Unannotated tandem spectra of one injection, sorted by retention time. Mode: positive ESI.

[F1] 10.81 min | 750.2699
226.949 265
265.963 127
333.077 95
693.356 92
709.379 999
710.383 464
711.378 535
712.383 199
746.847 347
747.863 126

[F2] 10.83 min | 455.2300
252.875 566
254.291 442
320.861 610
329.164 495
352.284 495
413.275 486
452.221 530
452.725 468
453.289 999
453.533 513

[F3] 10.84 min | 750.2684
158.966 139
226.952 125
709.379 999
709.445 124
710.384 859
711.384 917
712.380 335
746.852 208
747.476 121
747.852 112

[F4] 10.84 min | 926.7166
226.950 258
227.959 140
430.917 102
492.548 105
494.440 93
494.567 999
495.578 367
496.573 159
508.584 286
522.599 150

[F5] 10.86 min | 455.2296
137.138 327
175.025 339
254.283 521
315.162 352
320.864 697
358.240 389
379.823 346
436.487 452
453.217 402
453.301 999

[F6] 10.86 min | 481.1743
217.101 96
256.302 98
293.173 110
382.804 100
397.153 108
441.296 999
442.298 173
448.251 88
452.238 110
478.284 124

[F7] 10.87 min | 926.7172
158.964 108
217.107 91
226.950 324
227.950 127
362.930 151
456.831 92
494.563 999
495.565 407
508.577 256
522.597 100

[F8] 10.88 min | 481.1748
127.156 77
189.020 73
208.968 66
210.981 66
242.280 62
345.895 66
441.295 999
442.300 255
479.249 58
479.289 58

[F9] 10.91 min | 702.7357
158.965 458
226.951 999
271.084 117
362.923 342
430.914 689
431.918 109
432.919 138
498.898 259
566.889 244
634.868 102

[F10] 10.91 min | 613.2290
109.101 455
226.956 999
238.897 495
271.083 465
275.888 633
529.320 455
610.636 455
611.332 821
611.397 722
611.629 692

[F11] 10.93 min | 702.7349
158.966 99
226.951 404
271.078 110
294.938 120
362.927 228
363.927 76
430.913 999
431.920 146
498.898 133
566.886 234

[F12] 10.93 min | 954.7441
158.962 117
226.953 113
362.926 88
430.910 72
521.578 67
522.596 999
523.601 538
524.602 163
566.899 72
770.842 49

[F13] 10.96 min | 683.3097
226.952 744
237.114 489
252.887 489
284.823 591
359.214 540
408.200 459
412.873 500
613.334 642
680.572 459
681.444 999

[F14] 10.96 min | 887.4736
158.965 100
226.952 162
362.925 92
430.919 169
454.498 105
455.312 999
456.321 239
457.318 110
494.564 113
495.573 89

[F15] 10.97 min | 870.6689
158.964 162
226.952 351
438.506 999
439.507 247
441.300 533
442.298 142
455.312 801
456.315 278
498.897 132
634.873 130

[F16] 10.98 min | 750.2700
226.950 42
655.321 27
694.356 25
695.350 28
709.383 999
710.387 508
711.382 484
712.387 247
746.847 42
747.851 31

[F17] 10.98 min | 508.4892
200.101 313
256.299 385
270.322 301
424.180 289
437.237 295
438.243 343
441.296 999
442.325 331
469.327 289
505.310 446

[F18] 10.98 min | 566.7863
158.964 999
159.972 153
184.895 145
226.953 673
294.940 145
362.927 999
430.920 420
531.326 135
564.349 194
564.618 173

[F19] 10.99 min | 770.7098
158.964 453
226.953 858
227.956 225
362.929 260
430.914 302
431.929 190
498.908 999
566.891 289
634.875 299
635.860 244

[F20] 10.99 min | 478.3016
158.964 421
188.039 412
226.965 430
293.170 526
312.081 456
315.158 421
408.204 412
419.219 403
419.361 412
441.297 999

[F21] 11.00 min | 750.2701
226.952 25
693.344 60
694.350 36
709.380 999
710.385 419
711.379 584
712.382 170
713.383 42
746.852 50
747.847 43

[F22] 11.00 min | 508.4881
201.872 540
272.817 621
306.901 495
372.740 558
438.239 522
441.298 999
442.293 756
506.254 504
506.524 675
506.561 900

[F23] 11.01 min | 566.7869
147.119 134
158.964 540
172.118 134
226.954 999
294.940 467
305.989 153
362.927 483
430.913 690
433.928 145
533.860 153

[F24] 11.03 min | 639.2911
184.894 386
226.949 999
243.118 331
283.256 475
293.247 393
294.957 344
504.978 365
509.434 400
556.911 393
569.309 489

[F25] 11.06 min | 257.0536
90.978 654
97.101 854
120.990 654
189.088 872
210.078 800
239.149 781
245.067 745
255.167 999

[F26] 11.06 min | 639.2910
125.056 466
226.952 622
283.262 639
284.265 663
362.932 589
432.846 450
569.316 999
570.318 459
637.384 680
637.429 663

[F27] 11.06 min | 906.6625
226.954 999
265.962 261
362.929 478
494.567 725
498.908 277
520.247 279
634.877 265
770.853 338
903.559 894
904.562 327

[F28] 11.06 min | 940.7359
226.949 110
362.928 103
429.309 70
430.912 97
494.566 128
508.574 210
522.598 999
523.602 332
524.602 80
634.877 94

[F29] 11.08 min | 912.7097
226.949 61
242.283 63
265.961 84
441.302 81
480.548 122
494.564 999
495.565 389
496.565 63
522.602 58
591.266 81

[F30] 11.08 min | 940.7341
226.950 443
294.943 169
362.923 92
494.562 150
496.587 76
508.580 130
509.583 87
522.598 999
523.598 452
938.617 84

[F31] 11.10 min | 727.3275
216.931 441
226.954 629
353.869 614
456.828 999
593.818 629
685.438 787
686.441 724
696.466 448
723.499 488
725.406 464

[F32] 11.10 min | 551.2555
122.098 371
139.087 364
155.063 351
163.070 331
224.879 324
282.315 317
453.225 324
481.260 999
548.606 398
549.373 945

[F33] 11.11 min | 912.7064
226.948 127
265.965 125
265.999 59
362.923 147
494.566 999
495.571 416
496.569 106
522.593 72
871.700 59
910.664 63

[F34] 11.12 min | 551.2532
155.071 531
199.088 405
212.244 450
226.953 495
254.287 675
294.957 414
413.985 432
464.547 513
481.265 999
482.260 495

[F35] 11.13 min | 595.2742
158.962 374
184.883 469
226.952 999
240.277 387
301.082 387
340.325 435
430.911 476
509.267 476
525.285 591
526.289 387

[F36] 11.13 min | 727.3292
129.993 487
133.983 520
200.950 552
254.287 455
258.157 471
348.157 447
524.820 552
525.984 455
640.097 455
685.428 999

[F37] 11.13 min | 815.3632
135.004 460
200.951 547
216.931 468
226.953 999
294.951 388
430.907 444
436.065 531
439.822 388
474.838 428
813.514 428

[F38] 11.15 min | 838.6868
158.964 152
226.952 999
227.956 121
362.927 133
430.917 149
566.887 213
567.893 111
702.858 181
770.843 116
771.479 108

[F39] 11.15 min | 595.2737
130.004 410
158.961 552
226.955 999
282.329 341
362.925 540
496.339 360
497.279 546
525.289 800
527.297 341
529.472 354

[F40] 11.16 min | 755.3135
158.962 22
226.949 42
694.352 28
695.343 65
709.384 22
710.384 286
711.380 999
712.382 554
713.381 127
752.403 42

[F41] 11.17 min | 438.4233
90.978 972
214.253 999
226.949 589
232.979 602
241.274 630
242.285 698
247.306 657
371.158 657
371.234 643
373.166 643

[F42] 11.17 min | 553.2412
282.319 86
441.211 165
497.278 999
498.281 339
499.287 79
550.395 51
550.627 141
551.243 47
551.356 390
551.635 61

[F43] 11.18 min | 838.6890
158.964 209
226.951 999
430.911 306
498.895 121
566.889 459
634.870 109
702.863 214
770.847 105
771.484 123
772.491 120

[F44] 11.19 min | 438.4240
161.134 500
186.222 534
300.958 534
352.791 546
371.163 999
384.289 511
402.257 569
406.210 569
436.293 523
438.424 627

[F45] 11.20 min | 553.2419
243.115 69
441.213 112
442.212 65
465.242 84
485.303 69
497.280 999
498.276 316
550.625 185
551.356 653
551.634 85

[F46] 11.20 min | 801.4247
181.782 273
226.953 831
227.954 251
294.941 251
376.020 262
430.915 999
498.896 602
703.870 335
713.363 251
799.487 508

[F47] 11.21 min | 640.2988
90.984 447
108.080 658
226.965 439
313.297 401
430.910 363
508.858 386
569.315 999
607.879 432
637.358 432
638.606 515

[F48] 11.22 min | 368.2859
201.042 311
230.006 166
252.879 317
277.180 173
282.316 999
283.322 647
308.335 446
308.379 166
326.343 927
327.343 214

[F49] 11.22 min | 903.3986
158.965 269
226.952 999
265.959 279
494.571 312
523.616 207
634.872 319
702.863 240
770.853 279
883.542 200
901.547 956

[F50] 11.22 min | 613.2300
177.112 482
226.946 976
270.148 528
272.971 551
320.859 574
337.852 540
442.871 574
610.396 620
610.682 999
613.231 494

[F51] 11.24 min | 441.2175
136.071 78
183.846 111
266.282 86
392.886 82
410.261 86
438.239 139
438.504 999
438.780 89
439.245 80
439.505 977

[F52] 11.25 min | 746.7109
226.951 19
631.428 11
653.318 15
654.326 12
693.352 34
694.345 26
709.382 999
710.385 316
711.382 122

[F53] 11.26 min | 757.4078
214.147 79
226.955 178
417.167 82
696.334 130
711.383 175
712.382 999
713.385 824
714.387 121
755.454 328
755.822 106

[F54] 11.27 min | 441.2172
214.254 111
221.135 104
226.952 127
309.277 144
311.191 123
438.105 108
438.238 210
438.503 999
439.237 170
439.506 365

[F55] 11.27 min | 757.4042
226.951 107
302.833 85
498.902 87
656.332 85
696.351 290
711.380 150
712.380 999
713.383 651
714.393 122
755.456 174

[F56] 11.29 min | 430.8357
158.965 250
226.952 999
227.955 81
297.110 98
311.290 137
362.925 111
428.253 84
429.174 175
429.213 81
429.316 258

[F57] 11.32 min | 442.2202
130.004 192
218.917 211
291.888 206
316.153 244
317.095 239
406.210 263
439.244 230
439.506 999
439.771 234
440.507 610

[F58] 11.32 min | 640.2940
156.083 777
226.948 999
245.107 580
272.704 691
282.275 604
302.994 691
367.940 568
574.441 617
638.395 580
638.475 592

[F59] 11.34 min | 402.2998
129.987 333
150.089 384
158.967 361
166.090 301
197.974 342
226.949 592
265.964 999
283.261 268
331.991 259
399.307 375

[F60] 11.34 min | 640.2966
129.988 999
139.073 750
226.956 868
243.943 571
287.154 571
606.414 583
637.449 833
638.210 654
638.341 607
638.404 809

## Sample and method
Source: Cyanobacteria
MS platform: maXis
Preparation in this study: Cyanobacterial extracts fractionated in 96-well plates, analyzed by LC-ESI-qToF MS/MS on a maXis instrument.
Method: LC-ESI-qToF MS/MS, maXis
Study: Cyanobacteria
